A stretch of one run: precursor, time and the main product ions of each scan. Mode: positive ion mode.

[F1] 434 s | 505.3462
large [over 25%]	505.3509
small [up to 25%]	503.2850 / 102.0609 / 407.2776 / 101.0545 / 503.3410 / 502.2812 / 378.1949 / 170.1256 / 188.1461

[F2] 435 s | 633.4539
large [over 25%]	633.4480
small [up to 25%]	631.4238 / 331.1803 / 338.1158 / 273.1767 / 447.3050 / 631.3306 / 183.1231 / 291.1279 / 115.0770

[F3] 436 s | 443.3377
large [over 25%]	443.3376
small [up to 25%]	233.0816 / 441.2974 / 119.0870 / 109.1009 / 441.3423 / 193.0900 / 441.3297 / 427.3245 / 157.1033

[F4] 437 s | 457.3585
large [over 25%]	455.3549 / 455.3263 / 421.3492 / 439.3554 / 437.3452
small [up to 25%]	422.3491 / 440.3483 / 162.1320 / 439.3123 / 441.3177

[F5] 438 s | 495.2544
large [over 25%]	495.2587 / 493.3506 / 479.3671 / 479.3914 / 365.1863
small [up to 25%]	133.0809 / 441.1972 / 492.3571 / 283.1920 / 373.2124

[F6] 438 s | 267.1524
large [over 25%]	267.1509
small [up to 25%]	265.2527 / 249.1501 / 209.1212 / 171.1000

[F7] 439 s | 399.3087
large [over 25%]	399.3059
small [up to 25%]	397.2977 / 397.3221 / 269.1390 / 365.3077 / 118.0472 / 161.0525 / 161.1298 / 169.0937 / 129.0891

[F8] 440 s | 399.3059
large [over 25%]	397.2852 / 269.1365 / 383.3453 / 221.1156 / 91.0592 / 361.3138 / 185.0152 / 379.2700 / 153.0941 / 185.0050

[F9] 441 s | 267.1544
large [over 25%]	267.1542
small [up to 25%]	265.1200 / 155.1134 / 157.1162 / 111.1181 / 137.1075 / 109.0659 / 231.2068

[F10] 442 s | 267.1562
large [over 25%]	249.1545 / 111.1076 / 178.0550 / 191.1048 / 183.1056 / 231.1592
small [up to 25%]	125.8555

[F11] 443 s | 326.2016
large [over 25%]	326.2054
small [up to 25%]	307.2982 / 97.1049 / 163.0713 / 265.1662 / 269.1028 / 155.1818 / 223.1421 / 209.1788 / 125.0952

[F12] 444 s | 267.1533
large [over 25%]	265.1463 / 195.0773 / 223.2126 / 201.0795 / 249.1305
small [up to 25%]	250.1496

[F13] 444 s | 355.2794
large [over 25%]	355.2771
small [up to 25%]	331.3005 / 349.3112 / 332.3054 / 332.2712 / 332.3333 / 353.2622 / 336.3148 / 179.1196 / 118.0910

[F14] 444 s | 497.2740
large [over 25%]	497.2713
small [up to 25%]	441.2019 / 295.2210 / 261.1133 / 277.2096 / 495.3535 / 495.2565 / 495.3167 / 481.3305 / 227.1259

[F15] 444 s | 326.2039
large [over 25%]	326.2045 / 144.1049 / 307.2578 / 163.1577 / 171.0719
small [up to 25%]	95.0777 / 267.1679 / 298.1814 / 308.2202 / 251.2129

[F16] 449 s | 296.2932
large [over 25%]	296.2904
small [up to 25%]	277.2055 / 183.1337 / 169.1220 / 247.2436 / 100.0782 / 215.0334 / 263.1005 / 184.1767 / 249.1521

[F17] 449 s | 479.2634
large [over 25%]	367.0975 / 137.0497 / 267.1589 / 253.0510 / 311.2545 / 135.0805 / 477.3620 / 193.0911 / 165.1135 / 441.3002

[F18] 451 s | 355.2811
large [over 25%]	355.2787
small [up to 25%]	331.3095 / 313.2968 / 301.2691 / 293.2914 / 133.0853 / 153.1161 / 339.3151 / 263.2093 / 338.2837

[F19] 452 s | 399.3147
large [over 25%]	381.3076 / 125.0575 / 179.1684 / 237.1566 / 353.3305 / 397.1980 / 95.0852 / 299.1706 / 97.0508 / 135.1167

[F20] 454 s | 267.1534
large [over 25%]	233.1920 / 249.1546 / 265.0942 / 265.1444

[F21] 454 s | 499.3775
large [over 25%]	189.1612 / 190.1737 / 175.1449 / 261.1059 / 191.1714 / 249.1905 / 203.1762
small [up to 25%]	439.3334 / 439.7559 / 123.1264

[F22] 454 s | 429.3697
large [over 25%]	429.3647 / 411.3579 / 427.3419 / 303.2322 / 225.1484 / 189.1682 / 427.2490 / 185.1059
small [up to 25%]	163.1509 / 141.0004

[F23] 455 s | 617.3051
large [over 25%]	617.3024
small [up to 25%]	315.0981 / 269.1322 / 389.1508 / 615.3811 / 259.0311 / 543.2322 / 179.0662 / 331.0932 / 317.1471

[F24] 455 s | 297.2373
large [over 25%]	257.2502 / 239.2370
small [up to 25%]	275.2569 / 279.2309 / 221.2361 / 159.1352 / 95.0871 / 258.2610 / 185.1552 / 275.2147

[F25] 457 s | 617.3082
large [over 25%]	615.4019 / 315.1161 / 337.0850 / 316.0982 / 317.1716 / 211.1257 / 364.2935 / 259.0311 / 359.0731 / 525.2521

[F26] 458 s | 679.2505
large [over 25%]	365.1365 / 337.1031 / 366.1381
small [up to 25%]	338.1098 / 309.2824 / 677.4326 / 367.1540 / 677.3951 / 309.2585 / 675.4796

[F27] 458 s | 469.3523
large [over 25%]	95.0871 / 453.3257 / 157.0837 / 111.0754 / 467.3210 / 97.0670 / 261.0663 / 449.3661 / 95.0403 / 452.2961

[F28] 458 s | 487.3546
large [over 25%]	487.3582 / 213.1106 / 469.3549 / 485.3334 / 470.3516
small [up to 25%]	193.0899 / 314.2650 / 279.2325 / 291.1885 / 252.0618

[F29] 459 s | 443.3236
large [over 25%]	443.3285 / 441.3367 / 423.3561
small [up to 25%]	441.2447 / 441.2631 / 423.3922 / 315.0812 / 123.1185 / 441.2173 / 184.1258

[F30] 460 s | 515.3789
large [over 25%]	515.3865 / 435.3323 / 231.1164 / 495.3554
small [up to 25%]	179.1142 / 191.1330 / 195.1148 / 189.1048 / 203.1803 / 454.3326

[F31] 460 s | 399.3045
large [over 25%]	399.3010 / 143.0702 / 125.0658 / 239.2311
small [up to 25%]	397.3069 / 233.0772 / 265.1881 / 397.3554 / 98.0562 / 115.0642

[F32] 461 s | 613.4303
large [over 25%]	613.4260
small [up to 25%]	427.3540 / 297.2303 / 331.1714 / 279.2033 / 611.4102 / 152.1545 / 499.3237 / 173.1186 / 407.2543

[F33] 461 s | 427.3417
large [over 25%]	425.2780 / 217.1947 / 425.3453 / 215.1805 / 135.0815 / 118.0934 / 189.1677 / 408.3566 / 177.1604
small [up to 25%]	268.1600

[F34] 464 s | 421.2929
large [over 25%]	237.0471 / 361.2840 / 135.0979 / 133.0910 / 386.3133 / 387.3208 / 419.1717 / 197.0277 / 269.2152 / 405.3813

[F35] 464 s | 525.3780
large [over 25%]	523.3589 / 525.3726
small [up to 25%]	211.0979 / 522.3082 / 113.0611 / 478.2710 / 267.1164 / 227.1647 / 507.3429 / 121.1024

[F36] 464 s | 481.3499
large [over 25%]	481.3493
small [up to 25%]	479.3282 / 225.1107 / 479.3976 / 201.1482 / 182.0738 / 465.3589 / 180.9535 / 97.0946 / 139.0778

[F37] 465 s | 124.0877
large [over 25%]	124.0875
small [up to 25%]	100.9014

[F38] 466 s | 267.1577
large [over 25%]	267.1556
small [up to 25%]	265.0894 / 221.0952 / 228.2296 / 265.2529 / 249.2132

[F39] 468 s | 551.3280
large [over 25%]	549.3775
small [up to 25%]	449.2407 / 215.1398 / 241.1450 / 338.1190 / 229.1251 / 449.2695 / 109.0910 / 209.1127 / 533.3870

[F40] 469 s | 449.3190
large [over 25%]	449.3247
small [up to 25%]	303.2298 / 447.3420 / 429.3412 / 447.3179 / 431.3591 / 374.1585 / 447.2600 / 109.0957 / 255.1546

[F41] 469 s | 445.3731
large [over 25%]	443.3330 / 445.3668 / 303.2287 / 411.3201 / 191.1086
small [up to 25%]	410.3472 / 135.0831 / 304.2295 / 245.1578 / 261.1841

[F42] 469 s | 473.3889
large [over 25%]	455.3762 / 313.2723 / 456.3512 / 217.1329 / 261.1012 / 471.3377
small [up to 25%]	218.1532 / 456.3849 / 239.2360 / 457.3589

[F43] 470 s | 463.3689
large [over 25%]	445.3637 / 177.0924 / 463.3669 / 461.2931 / 343.3275 / 446.3840
small [up to 25%]	445.3239 / 446.2812 / 163.1506 / 377.1987

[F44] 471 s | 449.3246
large [over 25%]	449.3237
small [up to 25%]	447.3433 / 217.1196 / 284.1885 / 142.1227 / 312.2455 / 293.2405 / 175.1499 / 447.2463 / 301.2595

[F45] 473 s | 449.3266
large [over 25%]	447.3116 / 447.3539 / 337.2685 / 187.1487 / 155.1063 / 385.3348 / 137.1362 / 280.2243 / 312.2323 / 447.2461

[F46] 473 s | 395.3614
large [over 25%]	395.3619
small [up to 25%]	227.1569 / 299.2682 / 167.1864 / 229.2026 / 193.2022 / 209.0634 / 147.1261 / 213.1543 / 284.1879

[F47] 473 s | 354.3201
large [over 25%]	331.3026 / 354.3215 / 263.2201 / 127.0927 / 321.3167 / 331.2434 / 95.0862 / 287.7253 / 222.0554 / 335.2990

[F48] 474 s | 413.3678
large [over 25%]	395.3705 / 396.3686 / 173.1394 / 177.1273 / 159.1163 / 411.2892 / 161.0965 / 158.1062 / 284.2498 / 179.1763

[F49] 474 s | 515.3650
large [over 25%]	191.1792 / 437.3506 / 395.3382 / 513.3416 / 203.1822 / 396.3407 / 189.1599 / 265.1710 / 205.1558 / 456.3665

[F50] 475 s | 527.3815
large [over 25%]	467.3517 / 449.3411 / 187.1472 / 151.1147 / 468.3541 / 95.0879 / 407.3313 / 201.1628
small [up to 25%]	269.2213 / 329.2493

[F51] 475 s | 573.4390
large [over 25%]	573.4323 / 337.1121 / 365.1397
small [up to 25%]	261.1151 / 571.3939 / 338.1111 / 173.1028 / 455.2547 / 505.2446 / 395.1383

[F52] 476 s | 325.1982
large [over 25%]	325.2011
small [up to 25%]	205.1324 / 93.0697 / 153.0869 / 123.1165 / 283.2597 / 185.1324 / 219.2081 / 267.1617 / 242.2051

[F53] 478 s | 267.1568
large [over 25%]	267.1536
small [up to 25%]	265.1274 / 188.1000 / 249.0914

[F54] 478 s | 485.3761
large [over 25%]	485.3799
small [up to 25%]	483.3734 / 167.0585 / 135.0515 / 209.0618 / 99.0662 / 227.1314 / 196.9738 / 167.0897 / 185.1051

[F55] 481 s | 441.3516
large [over 25%]	441.3543
small [up to 25%]	439.3544 / 233.0740 / 425.3460 / 109.0944 / 251.1986 / 439.3313 / 187.1493 / 98.9848 / 231.1773

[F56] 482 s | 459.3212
large [over 25%]	459.3217
small [up to 25%]	457.3072 / 457.3398 / 439.3460 / 415.3517 / 257.1989 / 457.1646 / 257.1711 / 165.0958 / 203.1471

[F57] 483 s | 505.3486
large [over 25%]	505.3475
small [up to 25%]	503.3157 / 117.0845 / 189.1203 / 502.3283 / 471.3354 / 196.0683 / 181.0458 / 487.3513 / 281.1146

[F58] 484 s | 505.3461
large [over 25%]	505.3391
small [up to 25%]	503.3390 / 200.1340 / 465.3607 / 462.3162 / 349.0670 / 461.3290 / 463.3353 / 378.2792 / 253.1799

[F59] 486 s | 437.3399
large [over 25%]	437.3386
small [up to 25%]	123.0748 / 165.1091 / 435.7805 / 266.1576 / 233.1273 / 238.1628 / 269.1550 / 307.2335 / 187.1475

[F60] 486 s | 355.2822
large [over 25%]	355.2794
small [up to 25%]	331.3050 / 173.0572 / 332.3091 / 111.0634 / 131.0839 / 350.2770 / 313.2935 / 285.2194 / 201.1615

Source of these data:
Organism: Homo sapiens
Acquired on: maXis
Preparation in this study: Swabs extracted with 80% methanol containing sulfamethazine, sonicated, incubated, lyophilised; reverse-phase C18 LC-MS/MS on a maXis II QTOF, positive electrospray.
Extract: 80% methanol
Clinical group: deceased
Material: skin swab
Method: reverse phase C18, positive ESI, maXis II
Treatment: decomposition of donor body outdoors
Project: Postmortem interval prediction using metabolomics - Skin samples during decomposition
